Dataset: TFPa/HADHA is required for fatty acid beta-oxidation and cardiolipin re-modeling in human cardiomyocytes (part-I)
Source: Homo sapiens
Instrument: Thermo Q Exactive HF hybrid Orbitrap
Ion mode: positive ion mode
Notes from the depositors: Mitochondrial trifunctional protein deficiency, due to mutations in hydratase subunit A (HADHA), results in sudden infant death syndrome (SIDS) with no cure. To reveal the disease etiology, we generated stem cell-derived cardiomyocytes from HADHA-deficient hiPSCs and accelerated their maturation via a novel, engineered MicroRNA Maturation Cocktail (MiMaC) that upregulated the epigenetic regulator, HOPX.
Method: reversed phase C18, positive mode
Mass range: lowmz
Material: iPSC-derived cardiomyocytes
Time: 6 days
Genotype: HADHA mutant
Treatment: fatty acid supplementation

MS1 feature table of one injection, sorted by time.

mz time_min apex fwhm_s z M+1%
149.023 10.86 3.3e7 3 - -
928.833 10.88 4.2e7 6 1 68
954.848 10.88 2.9e7 6 1 72
998.911 10.88 2.5e6 5 - -
869.833 10.89 7.8e6 5 1 60
959.804 10.93 5.0e6 9 1 68
980.864 10.94 3.8e6 10 1 71
163.133 10.94 3.1e6 3 - -
163.133 10.97 3.0e6 2 - -
149.023 11.01 3.7e7 14 1 9
301.141 11.03 8.5e6 9 - -
1006.880 11.06 2.9e6 7 1 69
904.833 11.11 1.3e8 4 1 65
878.817 11.11 1.2e8 4 1 61
930.848 11.11 3.6e7 5 1 67
852.801 11.11 2.8e7 5 1 58
974.911 11.11 7.4e6 5 1 66
948.895 11.11 7.2e6 4 1 67
909.788 11.11 7.0e6 7 1 66
883.772 11.11 6.2e6 6 1 57
962.910 11.11 3.3e6 5 1 57
988.926 11.11 2.9e6 6 1 63
163.133 11.13 2.9e6 3 - -
935.804 11.17 2.3e6 14 1 68
149.023 11.19 3.6e7 10 - -
367.336 11.23 8.7e6 4 1 29
722.681 11.23 2.7e6 4 1 55
131.162 11.23 3.6e6 17 - -
982.880 11.24 5.5e6 5 1 77
958.871 11.24 3.9e6 5 1 26
956.864 11.27 1.6e7 5 1 65
836.807 11.27 5.6e6 5 1 60
862.822 11.27 4.4e6 5 1 68
961.819 11.27 3.9e6 6 1 70
149.023 11.33 3.6e7 3 - -
301.141 11.37 1.4e7 11 1 16
380.279 11.37 4.3e6 25 1 25
413.266 11.37 3.4e6 10 1 28
163.133 11.38 3.3e6 21 - -
131.162 11.46 3.5e6 10 - -
932.864 11.47 1.5e7 5 1 65
958.879 11.47 5.7e6 5 1 68
937.819 11.47 3.3e6 5 1 70
906.848 11.48 2.2e7 5 1 65
880.833 11.48 9.7e6 4 1 62
911.804 11.48 4.7e6 5 1 65
149.023 11.54 3.7e7 9 - -
131.162 11.54 3.2e6 4 - -
984.895 11.57 2.7e6 7 1 74
203.179 11.58 2.2e6 5 1 11
369.351 11.59 8.3e8 5 1 30
724.697 11.59 2.5e8 5 1 54
1076.014 11.59 1.0e7 5 1 81
175.148 11.59 3.5e6 5 - -
135.117 11.59 3.2e6 5 1 14
257.226 11.59 2.8e6 5 1 21
181.171 11.59 2.6e6 5 2 17
707.671 11.59 2.2e6 4 1 59
729.652 11.60 2.1e7 6 1 51
161.132 11.60 5.1e6 5 1 16
243.211 11.60 4.6e6 5 - -
147.117 11.60 3.3e6 6 - -
386.377 11.60 2.6e6 4 1 32
864.838 11.63 5.1e6 5 1 53
838.821 11.63 2.4e6 5 1 54
163.133 11.67 3.1e6 8 - -
131.162 11.71 3.7e6 6 - -
131.163 11.72 3.4e6 2 - -
163.133 11.73 3.3e6 11 - -
149.023 11.76 4.3e7 12 1 9
960.895 11.79 3.1e6 4 1 66
934.879 11.79 2.5e6 4 1 77
301.141 11.83 1.3e7 26 1 18
150.027 11.83 4.4e6 6 - -
413.266 11.83 3.2e6 23 1 29
150.027 11.90 4.0e6 3 - -
131.162 11.90 3.9e6 10 - -
369.351 11.93 2.5e6 3 1 26
150.027 11.93 4.2e6 2 - -
163.133 11.97 3.3e6 8 - -
150.027 11.99 5.0e6 4 - -
149.023 12.03 5.7e7 12 - -
131.162 12.03 4.1e6 7 - -
163.133 12.07 3.3e6 6 - -
149.023 12.09 6.7e7 3 1 8
163.133 12.12 3.5e6 20 - -
131.162 12.12 4.6e6 10 - -
215.093 12.14 1.9e7 335 - -
158.027 12.14 1.1e7 120 1 8
149.023 12.21 6.9e7 7 1 9
149.023 12.28 6.3e7 4 - -
211.194 12.28 2.5e6 41 - -
214.090 12.32 1.8e8 298 - -
231.116 12.32 9.5e6 121 - -
216.085 12.32 8.4e6 229 - -
369.351 12.34 7.5e7 2 1 30
1049.960 12.34 3.9e6 2 1 82
659.634 12.34 3.8e6 2 1 42
1045.004 12.35 2.4e7 2 1 78
1027.978 12.35 5.6e6 2 1 72
